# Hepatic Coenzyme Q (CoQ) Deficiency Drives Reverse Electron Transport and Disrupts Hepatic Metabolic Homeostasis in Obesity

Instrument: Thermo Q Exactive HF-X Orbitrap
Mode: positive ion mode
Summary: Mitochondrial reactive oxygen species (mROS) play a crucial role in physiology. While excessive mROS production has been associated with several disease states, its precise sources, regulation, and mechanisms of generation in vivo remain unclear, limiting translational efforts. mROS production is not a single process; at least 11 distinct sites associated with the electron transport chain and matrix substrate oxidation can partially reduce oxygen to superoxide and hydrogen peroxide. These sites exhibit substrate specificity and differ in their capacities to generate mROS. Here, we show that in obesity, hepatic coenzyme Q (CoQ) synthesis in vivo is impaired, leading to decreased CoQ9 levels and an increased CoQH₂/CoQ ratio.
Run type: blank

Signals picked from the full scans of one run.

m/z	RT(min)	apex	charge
296.918	4.30	3.3e4	-
128.954	4.32	1.4e6	-
178.123	4.32	1.4e5	-
318.900	4.32	5.7e4	-
158.154	4.32	5.7e4	-
194.079	4.32	4.4e4	-
402.883	4.32	4.0e4	-
227.035	4.32	4.0e4	-
123.092	4.32	3.5e4	-
87.092	4.35	3.5e4	-
129.053	4.38	5.4e4	-
152.949	4.40	6.7e4	-
118.087	4.52	7.5e4	-
222.005	4.55	7.2e4	-
87.092	4.62	2.1e5	-
122.082	4.65	1.7e6	1
144.063	4.65	2.9e5	1
104.071	4.65	1.8e5	1
102.128	4.65	1.5e5	1
198.989	4.65	1.3e5	-
129.103	4.67	6.6e5	1
170.129	4.70	1.0e5	-
73.077	4.72	1.2e6	-
74.097	4.72	3.3e5	1
124.087	4.77	5.7e4	-
234.197	4.77	3.5e4	-
115.087	4.79	5.0e4	-
168.150	4.79	3.9e4	-
156.113	4.84	7.9e4	-
138.993	4.84	4.8e4	-
179.036	4.87	4.5e6	1
297.202	4.87	7.9e5	1
267.968	4.87	5.6e5	-
269.966	4.87	5.1e5	-
162.009	4.87	3.7e5	1
253.176	4.87	3.1e5	1
341.229	4.87	3.1e5	1
271.965	4.87	1.0e5	-
385.255	4.87	9.1e4	-
120.982	4.87	8.4e4	-
180.033	4.87	6.1e4	-
157.029	4.87	4.5e4	-
198.055	4.87	4.2e4	-
117.114	4.87	3.6e4	-
239.032	4.87	3.6e4	-
203.035	4.89	4.9e4	-
303.945	4.89	3.5e4	-
250.942	4.91	8.7e4	-
252.940	4.91	7.9e4	-
304.970	4.93	1.0e5	-
186.996	4.96	6.5e5	-
268.999	4.96	2.6e5	-
222.967	4.96	4.4e4	-
226.988	5.00	7.0e4	-
193.131	5.08	3.5e4	-
344.228	5.17	1.7e6	1
388.254	5.17	6.4e5	1
432.281	5.17	2.1e5	1
104.108	5.17	1.7e5	-
199.039	5.17	1.3e5	-
365.157	5.17	8.3e4	-
476.307	5.17	7.9e4	1
338.945	5.17	4.6e4	-
305.157	5.20	2.8e6	1
283.175	5.20	2.7e6	-
349.183	5.20	7.7e5	1
327.201	5.20	5.2e5	1
277.105	5.20	2.7e5	1
393.209	5.20	2.2e5	1
321.131	5.20	1.3e5	1
371.228	5.20	6.5e4	-
437.236	5.20	6.0e4	-
462.959	5.20	5.8e4	-
284.207	5.20	4.7e4	-
261.131	5.22	6.7e6	1
98.976	5.22	1.4e6	-
199.001	5.22	3.6e5	-
301.205	5.22	2.6e5	-
97.992	5.22	1.6e5	-
112.979	5.22	1.3e5	-
380.956	5.22	1.0e5	-
159.970	5.22	7.8e4	-
281.952	5.22	3.4e4	-
217.105	5.24	1.0e7	1
140.002	5.24	9.3e6	1
181.029	5.24	4.4e6	1
104.993	5.24	2.0e6	1
180.979	5.24	1.9e6	1
222.005	5.24	3.9e5	1
233.079	5.24	2.4e5	-
256.965	5.24	1.8e5	-
165.051	5.24	1.7e5	1
158.973	5.24	1.3e5	-
298.953	5.24	7.1e4	-
378.960	5.24	6.8e4	-
154.005	5.24	6.8e4	-
456.942	5.24	4.4e4	-
162.006	5.24	4.1e4	-
266.975	5.24	3.2e4	-
262.982	5.27	1.5e6	1
338.968	5.27	3.6e5	1
344.985	5.27	2.9e5	1
220.971	5.27	2.9e5	-
297.991	5.27	2.7e5	-
158.997	5.27	2.3e5	-
302.974	5.27	1.9e5	1
200.997	5.27	1.4e5	-
420.971	5.27	1.2e5	1
124.025	5.27	8.9e4	-
426.988	5.27	7.7e4	-
274.975	5.27	7.7e4	-
204.123	5.27	4.7e4	-
184.972	5.27	4.4e4	-
102.969	5.27	3.2e4	-
182.026	5.27	3.2e4	-
173.079	5.29	2.8e6	1
296.957	5.29	1.3e5	-
240.181	5.29	6.3e4	-
139.988	5.29	5.3e4	-
117.066	5.29	4.2e4	-
280.954	5.29	4.1e4	-
444.932	5.29	3.4e4	-
139.972	5.29	3.2e4	-
143.995	5.31	2.0e5	-
502.974	5.31	3.4e4	-
140.032	5.31	3.3e4	-
189.053	5.34	8.9e4	-
214.954	5.34	5.9e4	-
185.022	5.36	1.0e5	-
299.970	5.36	3.5e4	-
187.999	5.39	3.9e4	-
158.013	5.41	1.8e6	-
116.986	5.41	9.3e4	-
200.023	5.43	1.3e6	-
177.007	5.43	2.1e5	-
241.050	5.43	5.4e4	-
201.027	5.50	8.5e4	-
198.989	5.60	4.4e5	-
255.981	5.60	9.1e4	-
179.995	5.60	6.7e4	-
368.946	5.60	5.4e4	-
288.916	5.60	3.5e4	-
392.907	5.60	3.5e4	-
139.972	5.60	3.4e4	-
106.087	5.63	1.2e5	-
159.016	5.63	8.1e4	1
175.985	5.63	6.7e4	-
286.918	5.69	3.2e4	-
142.006	5.71	3.9e4	-
157.975	5.74	2.0e5	-
90.092	5.79	1.3e5	-
141.998	5.81	6.5e4	-
140.999	5.83	3.2e4	-
176.023	5.85	6.2e4	-
402.922	5.85	4.2e4	-
146.165	5.85	3.3e4	-
183.025	5.85	3.3e4	-
263.977	5.87	3.8e4	-
278.956	5.90	4.1e4	-
218.034	5.92	2.6e5	-
144.928	5.92	8.3e4	-
162.969	5.92	7.0e4	-
386.890	5.92	4.7e4	-
164.967	5.92	3.4e4	-
286.943	5.94	1.2e5	-
280.926	5.96	3.8e4	-
267.885	5.96	3.6e4	-
156.979	6.03	3.5e4	-
138.968	6.08	2.3e5	-
142.035	6.08	6.2e4	-
362.929	6.10	7.5e4	-
320.918	6.10	6.3e4	-
140.997	6.10	5.9e4	-
181.974	6.10	4.9e4	-
344.880	6.10	4.5e4	-
278.908	6.10	4.4e4	-
176.983	6.10	3.9e4	-
139.972	6.16	3.3e4	-
213.970	6.18	4.4e4	-
132.077	6.21	6.5e5	-
200.997	6.21	1.4e5	-
172.944	6.21	3.6e4	-
152.949	6.28	3.7e4	-
123.965	6.30	3.0e5	-
161.165	6.33	3.3e4	-
237.911	6.35	1.3e5	-
326.935	6.35	6.6e4	-
350.897	6.35	5.8e4	-
304.970	6.35	3.9e4	-
233.915	6.42	6.7e5	-
121.967	6.42	6.4e5	-
235.913	6.42	6.0e5	-
244.932	6.42	1.8e5	-
310.904	6.42	1.1e5	-
162.113	6.44	1.6e5	-
199.999	6.44	1.1e5	-
185.959	6.44	4.1e4	-
192.888	6.44	3.7e4	-
156.113	6.51	4.4e4	-
265.887	6.51	4.2e4	-
